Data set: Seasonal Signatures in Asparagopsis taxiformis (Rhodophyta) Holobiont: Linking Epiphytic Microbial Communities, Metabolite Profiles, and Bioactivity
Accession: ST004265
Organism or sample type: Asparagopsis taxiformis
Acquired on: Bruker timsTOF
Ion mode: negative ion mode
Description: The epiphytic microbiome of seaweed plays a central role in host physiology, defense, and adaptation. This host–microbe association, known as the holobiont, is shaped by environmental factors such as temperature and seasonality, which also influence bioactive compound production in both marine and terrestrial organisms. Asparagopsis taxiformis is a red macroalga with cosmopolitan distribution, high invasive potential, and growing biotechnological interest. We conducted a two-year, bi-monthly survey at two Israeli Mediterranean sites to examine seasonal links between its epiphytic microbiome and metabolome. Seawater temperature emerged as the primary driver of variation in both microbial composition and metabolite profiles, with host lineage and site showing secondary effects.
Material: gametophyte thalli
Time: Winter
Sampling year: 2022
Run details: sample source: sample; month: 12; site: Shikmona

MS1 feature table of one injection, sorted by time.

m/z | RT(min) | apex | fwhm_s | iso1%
389.1728 | 6.84 | 3.8e3 | 7 | -
588.5668 | 6.84 | 3.8e3 | 8 | -
600.5845 | 6.84 | 3.5e3 | 7 | -
584.5706 | 6.84 | 3.4e3 | 8 | -
598.5874 | 6.84 | 2.6e3 | 7 | -
606.6633 | 6.84 | 2.6e3 | 10 | -
568.7482 | 6.84 | 2.5e3 | 7 | -
602.5827 | 6.84 | 2.4e3 | 6 | -
323.1500 | 6.84 | 2.3e3 | 6 | -
456.6596 | 6.84 | 2.0e3 | 6 | -
596.6221 | 6.84 | 1.8e3 | 5 | -
269.2123 | 6.84 | 1.5e3 | 14 | -
570.7471 | 6.84 | 1.4e3 | 6 | -
359.1872 | 6.89 | 2.2e3 | 5 | -
256.8461 | 6.91 | 3.4e3 | 13 | -
260.8420 | 6.91 | 3.0e3 | 15 | -
596.6540 | 6.91 | 1.7e3 | 4 | -
288.8368 | 6.92 | 4.0e3 | 7 | -
344.8594 | 6.92 | 2.2e3 | 4 | -
394.8517 | 6.92 | 1.1e3 | 10 | -
246.9258 | 6.94 | 4.2e3 | 11 | -
248.9231 | 6.94 | 4.2e3 | 10 | -
361.1028 | 6.94 | 2.2e3 | 5 | -
268.9469 | 6.94 | 1.9e3 | 5 | -
599.7885 | 6.96 | 3.5e3 | 5 | -
760.4828 | 6.96 | 2.6e3 | 5 | -
612.6193 | 6.98 | 4.2e3 | 5 | -
544.5762 | 6.98 | 3.8e3 | 7 | -
534.5868 | 6.98 | 3.7e3 | 5 | -
603.7859 | 6.98 | 3.6e3 | 6 | -
616.6124 | 6.98 | 2.6e3 | 5 | -
610.6212 | 6.98 | 2.3e3 | 5 | -
549.7160 | 7.00 | 3.5e3 | 5 | -
551.7133 | 7.00 | 2.1e3 | 5 | -
274.1817 | 7.04 | 3.0e3 | 9 | -
344.9359 | 7.06 | 3.0e3 | 14 | -
136.8775 | 7.06 | 1.1e3 | 4 | -
340.9396 | 7.07 | 3.4e3 | 14 | -
198.8401 | 7.07 | 2.1e3 | 5 | -
344.8594 | 7.07 | 2.0e3 | 5 | -
